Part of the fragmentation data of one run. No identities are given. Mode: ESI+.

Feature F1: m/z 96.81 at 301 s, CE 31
peak 96.70 / 6
peak 79.10 / 67
peak 69.12 / 100
peak 67.04 / 7
peak 55.17 / 82

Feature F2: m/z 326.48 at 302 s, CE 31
peak 326.39 / 100
peak 309.04 / 2
peak 308.33 / 2
peak 307.19 / 2
peak 295.13 / 1
peak 294.21 / 1
peak 293.18 / 2
peak 281.11 / 1
peak 251.07 / 2
peak 250.19 / 6
peak 233.20 / 1
peak 187.28 / 4
peak 186.24 / 38
peak 184.29 / 2
peak 183.18 / 1

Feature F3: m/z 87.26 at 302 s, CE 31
peak 87.16 / 3
peak 69.10 / 100
peak 57.15 / 8
peak 55.10 / 62

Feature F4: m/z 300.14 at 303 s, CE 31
peak 300.31 / 5
peak 283.15 / 100
peak 282.53 / 27
peak 281.09 / 15
peak 273.04 / 3
peak 271.12 / 4
peak 269.15 / 4
peak 268.05 / 5
peak 267.08 / 11
peak 257.08 / 6
peak 255.16 / 4
peak 254.24 / 2
peak 252.98 / 3
peak 243.14 / 4
peak 225.04 / 3
peak 199.20 / 4
peak 169.02 / 3
peak 166.89 / 3

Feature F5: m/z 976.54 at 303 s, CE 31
peak 967.25 / 25
peak 961.53 / 26
peak 959.86 / 68
peak 958.65 / 50
peak 957.68 / 96
peak 956.57 / 84
peak 945.47 / 33
peak 943.35 / 100
peak 942.42 / 79
peak 931.53 / 27
peak 929.87 / 24
peak 928.81 / 71
peak 912.82 / 29
peak 901.34 / 24
peak 898.99 / 24
peak 887.64 / 25
peak 876.26 / 20
peak 847.51 / 21
peak 823.16 / 27
peak 809.04 / 35
peak 728.13 / 25
peak 699.35 / 19

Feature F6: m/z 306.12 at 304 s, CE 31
peak 290.83 / 2
peak 288.84 / 100
peak 287.11 / 11
peak 279.08 / 3
peak 278.39 / 2
peak 277.23 / 3
peak 275.11 / 4
peak 274.13 / 3
peak 273.06 / 6
peak 271.19 / 67
peak 263.17 / 3
peak 261.07 / 2
peak 260.03 / 2
peak 259.15 / 6
peak 248.88 / 3
peak 245.10 / 3
peak 216.56 / 8
peak 145.17 / 6
peak 144.53 / 2
peak 121.14 / 2

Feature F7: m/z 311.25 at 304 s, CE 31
peak 311.29 / 34
peak 301.46 / 7
peak 297.34 / 8
peak 294.02 / 17
peak 293.09 / 100
peak 283.15 / 10
peak 281.28 / 7
peak 280.21 / 6
peak 279.18 / 35
peak 278.08 / 14
peak 275.11 / 13
peak 267.08 / 8
peak 265.23 / 11
peak 237.22 / 26
peak 236.22 / 9
peak 221.08 / 7
peak 219.35 / 9
peak 218.72 / 10
peak 216.22 / 6
peak 213.44 / 7
peak 177.04 / 9
peak 167.24 / 26

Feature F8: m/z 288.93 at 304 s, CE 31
peak 274.94 / 4
peak 271.22 / 50
peak 270.23 / 100
peak 261.08 / 9
peak 260.10 / 5
peak 259.04 / 6
peak 256.94 / 10
peak 255.98 / 10
peak 246.20 / 6
peak 245.05 / 7
peak 244.08 / 7
peak 243.07 / 23
peak 242.26 / 9
peak 229.16 / 6
peak 228.06 / 4
peak 226.02 / 6
peak 215.04 / 5
peak 180.03 / 4
peak 176.87 / 6
peak 145.10 / 9
peak 144.19 / 11
peak 118.17 / 14

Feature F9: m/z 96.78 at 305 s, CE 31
peak 79.25 / 6
peak 69.13 / 94
peak 55.20 / 100

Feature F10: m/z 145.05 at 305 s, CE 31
peak 127.12 / 100
peak 126.10 / 16
peak 118.10 / 4
peak 117.13 / 11
peak 116.12 / 14
peak 115.45 / 6
peak 113.15 / 7
peak 112.21 / 4
peak 109.15 / 4
peak 103.15 / 5
peak 102.13 / 7
peak 101.09 / 12
peak 100.16 / 5
peak 99.27 / 13
peak 98.13 / 34
peak 88.10 / 5
peak 86.08 / 2
peak 85.11 / 93
peak 84.30 / 9
peak 73.17 / 13
peak 70.12 / 2

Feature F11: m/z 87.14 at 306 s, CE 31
peak 69.09 / 92
peak 59.12 / 2
peak 57.10 / 10
peak 55.11 / 100

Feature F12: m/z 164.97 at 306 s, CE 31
peak 133.94 / 3
peak 132.99 / 100
peak 132.04 / 9

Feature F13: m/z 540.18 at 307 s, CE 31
peak 528.43 / 10
peak 526.25 / 12
peak 524.76 / 9
peak 523.19 / 100
peak 522.42 / 34
peak 521.37 / 32
peak 511.30 / 13
peak 509.27 / 15
peak 507.80 / 21
peak 506.98 / 19
peak 504.08 / 12
peak 496.30 / 9
peak 495.40 / 11
peak 493.25 / 15
peak 486.46 / 9
peak 478.78 / 10
peak 464.70 / 10
peak 451.36 / 8
peak 411.23 / 11
peak 327.40 / 9
peak 283.06 / 9
peak 279.07 / 12

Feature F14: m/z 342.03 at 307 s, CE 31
peak 325.02 / 100
peak 323.16 / 2
peak 309.16 / 3

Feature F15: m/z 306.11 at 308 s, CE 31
peak 288.89 / 100
peak 217.05 / 3
peak 216.30 / 4
peak 144.94 / 9

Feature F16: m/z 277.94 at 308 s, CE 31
peak 261.08 / 24
peak 260.15 / 59
peak 259.18 / 100
peak 251.06 / 11
peak 250.13 / 14
peak 249.15 / 33
peak 247.16 / 18
peak 246.09 / 37
peak 245.06 / 64
peak 241.28 / 29
peak 235.25 / 94
peak 234.14 / 24
peak 233.10 / 16
peak 231.95 / 16
peak 230.92 / 27
peak 221.19 / 25
peak 220.26 / 15
peak 219.16 / 42
peak 217.05 / 13
peak 204.20 / 13
peak 203.10 / 14
peak 201.11 / 63

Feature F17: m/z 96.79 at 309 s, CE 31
peak 79.19 / 63
peak 75.15 / 4
peak 69.12 / 77
peak 67.31 / 13
peak 55.24 / 100

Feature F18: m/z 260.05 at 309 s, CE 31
peak 243.11 / 7
peak 242.08 / 7
peak 241.14 / 17
peak 231.18 / 4
peak 229.11 / 3
peak 228.14 / 3
peak 227.08 / 11
peak 217.07 / 3
peak 215.19 / 3
peak 213.10 / 4
peak 204.07 / 100
peak 203.00 / 4
peak 199.16 / 4
peak 186.19 / 23
peak 185.06 / 38
peak 176.11 / 3
peak 175.21 / 4
peak 167.15 / 12
peak 158.17 / 10
peak 146.20 / 12
peak 111.06 / 4
peak 94.15 / 14

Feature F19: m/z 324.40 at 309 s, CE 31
peak 307.32 / 12
peak 306.31 / 100
peak 305.33 / 29
peak 304.33 / 4
peak 288.37 / 20
peak 287.34 / 21
peak 286.37 / 9
peak 280.27 / 8
peak 277.24 / 4
peak 262.27 / 6
peak 261.30 / 7
peak 259.26 / 4
peak 258.24 / 5
peak 244.21 / 6
peak 243.23 / 4
peak 239.31 / 5
peak 235.21 / 5
peak 221.22 / 11
peak 207.29 / 4
peak 128.23 / 4
peak 113.18 / 10
peak 100.10 / 32

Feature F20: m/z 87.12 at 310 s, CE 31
peak 69.14 / 66
peak 59.10 / 2
peak 57.19 / 9
peak 55.08 / 100

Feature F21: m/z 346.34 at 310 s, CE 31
peak 329.23 / 100
peak 328.41 / 30
peak 327.19 / 23
peak 316.95 / 12
peak 315.15 / 30
peak 313.94 / 29
peak 313.02 / 30
peak 311.01 / 13
peak 302.59 / 5
peak 301.21 / 6
peak 300.22 / 10
peak 298.97 / 11
peak 297.15 / 29
peak 287.30 / 6
peak 286.26 / 6
peak 284.97 / 9
peak 269.27 / 6
peak 255.02 / 6
peak 245.04 / 7
peak 242.39 / 19
peak 241.20 / 9
peak 209.06 / 6

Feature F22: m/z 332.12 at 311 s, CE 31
peak 315.06 / 5
peak 314.21 / 3
peak 313.13 / 3
peak 299.05 / 3
peak 297.09 / 100

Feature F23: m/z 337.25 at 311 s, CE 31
peak 336.95 / 19
peak 320.07 / 23
peak 319.25 / 48
peak 318.64 / 29
peak 314.75 / 8
peak 308.70 / 11
peak 306.44 / 6
peak 305.15 / 33
peak 304.48 / 21
peak 302.23 / 5
peak 301.27 / 9
peak 292.93 / 5
peak 291.16 / 7
peak 289.12 / 5
peak 276.13 / 5
peak 264.15 / 17
peak 263.13 / 100
peak 249.23 / 5
peak 237.65 / 5
peak 196.85 / 12
peak 169.03 / 5
peak 127.10 / 14

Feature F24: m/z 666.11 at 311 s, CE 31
peak 660.84 / 21
peak 652.92 / 18
peak 649.79 / 52
peak 648.64 / 80
peak 647.46 / 100
peak 646.66 / 35
peak 645.16 / 48
peak 644.02 / 37
peak 635.28 / 36
peak 634.37 / 46
peak 633.16 / 97
peak 619.73 / 25
peak 618.98 / 22
peak 605.89 / 30
peak 604.90 / 28
peak 590.31 / 22
peak 529.61 / 39
peak 508.42 / 18
peak 485.32 / 76
peak 369.30 / 21
peak 364.53 / 34
peak 362.62 / 21

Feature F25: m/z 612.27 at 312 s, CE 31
peak 599.28 / 16
peak 596.78 / 13
peak 595.22 / 100
peak 594.37 / 67
peak 593.24 / 31
peak 592.50 / 10
peak 581.58 / 19
peak 580.63 / 18
peak 579.62 / 25
peak 578.59 / 14
peak 577.22 / 13
peak 574.62 / 10
peak 566.22 / 18
peak 565.20 / 70
peak 429.30 / 10
peak 407.63 / 12
peak 368.93 / 10
peak 357.02 / 20
peak 356.01 / 22
peak 355.03 / 19
peak 307.74 / 11
peak 266.99 / 14

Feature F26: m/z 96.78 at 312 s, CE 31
peak 79.20 / 49
peak 69.18 / 64
peak 68.06 / 22
peak 55.18 / 100

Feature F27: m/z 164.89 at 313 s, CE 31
peak 133.97 / 5
peak 132.98 / 100
peak 132.03 / 17

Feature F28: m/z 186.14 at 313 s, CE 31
peak 170.11 / 6
peak 169.06 / 97
peak 168.27 / 49
peak 167.08 / 100
peak 159.03 / 7
peak 158.04 / 9
peak 157.06 / 22
peak 154.03 / 20
peak 153.05 / 55
peak 151.03 / 12
peak 149.14 / 12
peak 143.12 / 12
peak 142.10 / 7
peak 141.10 / 6
peak 140.13 / 9
peak 139.11 / 16
peak 128.99 / 5
peak 126.09 / 13
peak 125.11 / 10
peak 123.09 / 22
peak 111.14 / 14
peak 110.09 / 98

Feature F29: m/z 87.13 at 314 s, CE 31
peak 69.08 / 59
peak 57.18 / 8
peak 55.10 / 100

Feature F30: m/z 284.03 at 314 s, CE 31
peak 267.06 / 23
peak 266.04 / 38
peak 265.19 / 100
peak 257.05 / 9
peak 255.14 / 9
peak 253.14 / 7
peak 252.11 / 16
peak 251.15 / 62
peak 249.05 / 58
peak 247.25 / 18
peak 239.05 / 9
peak 238.05 / 8
peak 237.02 / 15
peak 225.19 / 6
peak 224.17 / 8
peak 222.98 / 11
peak 219.17 / 7
peak 209.07 / 7
peak 193.18 / 7
peak 176.97 / 7
peak 163.17 / 6
peak 135.21 / 8

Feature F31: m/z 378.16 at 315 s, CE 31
peak 360.90 / 100
peak 288.91 / 32
peak 216.79 / 16
peak 215.88 / 2
peak 144.95 / 28

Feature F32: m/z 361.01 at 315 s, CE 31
peak 361.22 / 100
peak 348.84 / 10
peak 343.41 / 23
peak 342.54 / 9
peak 341.85 / 19
peak 332.37 / 17
peak 331.06 / 22
peak 330.24 / 15
peak 329.20 / 14
peak 328.17 / 17
peak 317.12 / 9
peak 316.32 / 20
peak 315.50 / 10
peak 299.81 / 8
peak 289.22 / 16
peak 287.22 / 15
peak 278.15 / 9
peak 269.38 / 8
peak 268.48 / 10
peak 245.29 / 10
peak 216.99 / 12
peak 188.13 / 12

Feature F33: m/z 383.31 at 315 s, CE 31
peak 383.28 / 100
peak 365.18 / 33
peak 363.90 / 18
peak 356.04 / 20
peak 351.02 / 13
peak 310.28 / 15
peak 293.33 / 17
peak 281.25 / 8
peak 234.00 / 23
peak 223.21 / 10
peak 189.09 / 6

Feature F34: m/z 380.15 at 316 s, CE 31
peak 362.95 / 4
peak 361.89 / 100
peak 289.95 / 22
peak 289.05 / 8
peak 217.64 / 7
peak 216.65 / 6
peak 146.06 / 7
peak 145.05 / 12

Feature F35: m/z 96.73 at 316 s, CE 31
peak 79.30 / 43
peak 69.08 / 100
peak 67.23 / 7
peak 55.14 / 22

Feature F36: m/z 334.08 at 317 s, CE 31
peak 334.43 / 11
peak 319.26 / 6
peak 317.27 / 18
peak 316.22 / 28
peak 315.19 / 21
peak 307.20 / 7
peak 304.57 / 8
peak 303.12 / 25
peak 302.19 / 12
peak 301.12 / 27
peak 299.19 / 100
peak 290.97 / 12
peak 289.97 / 6
peak 288.13 / 10
peak 287.03 / 15
peak 285.22 / 9
peak 277.42 / 16
peak 276.22 / 6
peak 275.12 / 9
peak 273.21 / 14
peak 262.00 / 7
peak 249.00 / 6

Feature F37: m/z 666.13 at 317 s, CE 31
peak 649.70 / 6
peak 648.78 / 16
peak 647.75 / 61
peak 646.61 / 10
peak 645.35 / 4
peak 635.55 / 4
peak 634.63 / 5
peak 633.41 / 11
peak 605.68 / 11
peak 604.67 / 35
peak 603.61 / 100
peak 602.58 / 10
peak 592.33 / 3
peak 563.44 / 3
peak 533.33 / 6
peak 532.31 / 8
peak 485.28 / 8
peak 457.31 / 4
peak 407.39 / 21
peak 383.53 / 3
peak 358.22 / 9
peak 287.11 / 3

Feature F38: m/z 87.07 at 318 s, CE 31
peak 87.24 / 3
peak 69.06 / 64
peak 57.15 / 10
peak 55.09 / 100

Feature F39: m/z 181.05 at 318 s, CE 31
peak 163.10 / 7
peak 162.02 / 4
peak 161.04 / 2
peak 149.02 / 4
peak 135.10 / 20
peak 134.15 / 100
peak 133.14 / 62
peak 132.32 / 5
peak 116.08 / 7

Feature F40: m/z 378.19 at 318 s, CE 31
peak 360.91 / 100
peak 289.08 / 27
peak 288.41 / 5
peak 216.64 / 14
peak 145.02 / 27

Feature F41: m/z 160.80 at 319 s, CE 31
peak 144.10 / 4
peak 143.05 / 30
peak 142.02 / 14
peak 133.17 / 9
peak 132.08 / 5
peak 130.10 / 2
peak 129.00 / 100
peak 128.03 / 28
peak 119.04 / 5
peak 118.17 / 6
peak 116.99 / 23
peak 115.09 / 8
peak 114.15 / 8
peak 105.02 / 2
peak 101.09 / 2
peak 100.11 / 2

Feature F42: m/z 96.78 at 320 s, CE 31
peak 79.20 / 15
peak 69.03 / 100
peak 55.17 / 29

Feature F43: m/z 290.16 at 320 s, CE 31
peak 275.09 / 4
peak 274.08 / 3
peak 272.95 / 100
peak 271.17 / 17
peak 263.22 / 4
peak 261.03 / 5
peak 259.12 / 6
peak 258.26 / 6
peak 257.07 / 13
peak 254.99 / 4
peak 247.13 / 3
peak 245.03 / 5
peak 244.10 / 7
peak 243.13 / 6
peak 233.12 / 4
peak 229.01 / 5
peak 228.24 / 3
peak 227.19 / 3
peak 221.04 / 3
peak 217.15 / 4
peak 214.96 / 7
peak 213.05 / 3

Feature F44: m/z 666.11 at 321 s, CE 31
peak 649.58 / 10
peak 648.65 / 27
peak 647.66 / 17
peak 646.93 / 21
peak 634.57 / 10
peak 633.41 / 17
peak 609.13 / 9
peak 605.51 / 27
peak 604.61 / 100
peak 603.61 / 46
peak 576.97 / 8
peak 545.52 / 6
peak 532.29 / 28
peak 495.38 / 11
peak 486.37 / 7
peak 485.35 / 15
peak 437.33 / 8
peak 312.47 / 6
peak 311.42 / 24
peak 310.41 / 7
peak 309.33 / 55
peak 286.99 / 8

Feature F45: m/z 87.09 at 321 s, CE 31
peak 69.14 / 63
peak 57.16 / 11
peak 55.06 / 100

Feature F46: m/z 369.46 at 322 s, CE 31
peak 313.21 / 17
peak 287.30 / 57
peak 273.25 / 40
peak 259.24 / 65
peak 257.15 / 62
peak 247.32 / 22
peak 245.30 / 18
peak 243.25 / 100
peak 233.27 / 61
peak 229.23 / 35
peak 219.26 / 20
peak 217.21 / 24
peak 215.30 / 52
peak 205.28 / 18
peak 203.24 / 57
peak 189.13 / 58
peak 175.24 / 45
peak 163.23 / 20
peak 161.12 / 76
peak 149.13 / 39
peak 147.17 / 57
peak 135.18 / 61

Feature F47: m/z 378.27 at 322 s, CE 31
peak 378.34 / 3
peak 360.89 / 100
peak 359.25 / 4
peak 347.30 / 6
peak 346.23 / 3
peak 345.15 / 7
peak 333.18 / 6
peak 321.22 / 2
peak 288.87 / 33
peak 216.83 / 11
peak 215.95 / 6
peak 145.07 / 17
peak 144.37 / 3

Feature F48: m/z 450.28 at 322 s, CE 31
peak 432.92 / 100
peak 361.05 / 6
peak 360.36 / 2
peak 288.94 / 40
peak 216.62 / 15
peak 144.94 / 21

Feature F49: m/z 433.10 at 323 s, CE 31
peak 419.01 / 20
peak 416.23 / 47
peak 415.26 / 63
peak 414.33 / 28
peak 406.39 / 13
peak 405.41 / 17
peak 401.19 / 28
peak 400.08 / 20
peak 397.44 / 17
peak 391.48 / 16
peak 390.19 / 12
peak 388.52 / 38
peak 387.26 / 58
peak 373.24 / 32
peak 372.59 / 33
peak 360.39 / 20
peak 359.34 / 26
peak 317.17 / 18
peak 288.82 / 100
peak 216.63 / 57
peak 187.10 / 11
peak 145.05 / 93

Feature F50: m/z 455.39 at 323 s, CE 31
peak 455.29 / 27
peak 437.97 / 9
peak 437.22 / 100
peak 423.53 / 32
peak 383.51 / 13
peak 362.80 / 28
peak 312.05 / 38
peak 301.04 / 43
peak 293.04 / 14
peak 237.97 / 37
peak 219.26 / 23
peak 145.90 / 8

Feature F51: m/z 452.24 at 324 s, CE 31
peak 435.03 / 10
peak 434.00 / 100
peak 433.39 / 18
peak 361.77 / 7
peak 290.00 / 17
peak 289.17 / 17
peak 288.30 / 2
peak 217.72 / 6
peak 216.80 / 3
peak 216.15 / 3
peak 146.03 / 4
peak 145.03 / 10

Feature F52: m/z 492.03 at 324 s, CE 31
peak 483.22 / 23
peak 481.72 / 23
peak 475.29 / 34
peak 474.32 / 34
peak 473.23 / 73
peak 465.07 / 18
peak 463.40 / 18
peak 460.95 / 15
peak 459.97 / 21
peak 458.97 / 100
peak 444.91 / 37
peak 444.28 / 15
peak 439.39 / 17
peak 433.03 / 20
peak 432.10 / 15
peak 431.28 / 30
peak 426.87 / 72
peak 412.91 / 51
peak 406.99 / 17
peak 381.13 / 31
peak 378.97 / 19
peak 243.25 / 15

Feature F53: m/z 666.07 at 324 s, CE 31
peak 648.59 / 96
peak 647.78 / 100
peak 646.89 / 59
peak 634.67 / 43
peak 633.79 / 42
peak 632.59 / 25
peak 629.46 / 16
peak 609.47 / 29
peak 605.95 / 24
peak 604.90 / 37
peak 603.92 / 93
peak 602.65 / 17
peak 550.67 / 24
peak 532.77 / 19
peak 490.76 / 14
peak 485.19 / 32
peak 471.63 / 14
peak 463.43 / 18
peak 410.24 / 18
peak 407.23 / 39
peak 385.30 / 21
peak 360.25 / 14

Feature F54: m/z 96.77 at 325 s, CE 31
peak 79.05 / 74
peak 69.26 / 60
peak 55.19 / 100

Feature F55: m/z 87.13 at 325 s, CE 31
peak 69.08 / 55
peak 57.09 / 13
peak 55.07 / 100

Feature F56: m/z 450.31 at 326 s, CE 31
peak 433.01 / 100
peak 432.34 / 16
peak 360.83 / 10
peak 288.95 / 37
peak 288.13 / 4
peak 216.61 / 16
peak 144.95 / 23

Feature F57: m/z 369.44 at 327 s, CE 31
peak 313.35 / 26
peak 287.25 / 71
peak 273.31 / 43
peak 259.23 / 64
peak 257.27 / 73
peak 247.32 / 23
peak 245.18 / 23
peak 243.18 / 100
peak 233.26 / 65
peak 229.18 / 42
peak 219.19 / 22
peak 217.32 / 26
peak 215.25 / 55
peak 203.14 / 65
peak 201.11 / 23
peak 189.11 / 56
peak 175.22 / 44
peak 163.23 / 25
peak 161.13 / 92
peak 149.16 / 43
peak 147.14 / 72
peak 135.13 / 66

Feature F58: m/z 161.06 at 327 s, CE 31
peak 144.07 / 2
peak 143.12 / 6
peak 142.12 / 4
peak 133.18 / 3
peak 129.11 / 100
peak 128.22 / 9
peak 117.12 / 6
peak 115.20 / 2

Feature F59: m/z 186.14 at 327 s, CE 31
peak 170.08 / 4
peak 169.10 / 100
peak 168.21 / 42
peak 167.08 / 66
peak 158.17 / 5
peak 157.05 / 11
peak 154.16 / 25
peak 153.12 / 52
peak 151.03 / 20
peak 149.13 / 8
peak 143.12 / 8
peak 142.16 / 4
peak 140.15 / 7
peak 139.22 / 11
peak 128.96 / 4
peak 126.16 / 11
peak 125.08 / 5
peak 123.18 / 20
peak 111.15 / 9
peak 110.09 / 81
peak 97.19 / 3
peak 85.10 / 3

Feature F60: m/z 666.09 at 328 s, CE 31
peak 664.52 / 100
peak 648.54 / 26
peak 647.50 / 60
peak 646.47 / 21
peak 645.73 / 12
peak 634.56 / 26
peak 633.59 / 38
peak 632.75 / 30
peak 619.34 / 15
peak 618.65 / 18
peak 609.26 / 15
peak 606.59 / 19
peak 604.75 / 46
peak 603.73 / 56
peak 602.86 / 13
peak 601.39 / 14
peak 589.83 / 12
peak 563.66 / 13
peak 518.32 / 12
peak 493.79 / 11
peak 485.25 / 13
peak 273.68 / 11

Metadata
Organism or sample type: Rattus norvegicus
Acquired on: Thermo Q Exactive Orbitrap
Study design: Study of cerebral metabolite pools in rat brain after acute cocaine injection and after withdrawal following repeated cocaine, compared with controls.
This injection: material: brain tissue; method: positive mode, reversed phase C18-PFP; chromatography: Reversed phase; ACE Excel 2 C18-PFP (100 x 2.1mm, 2um)
Study: Cocaine administration and withdrawal
Repository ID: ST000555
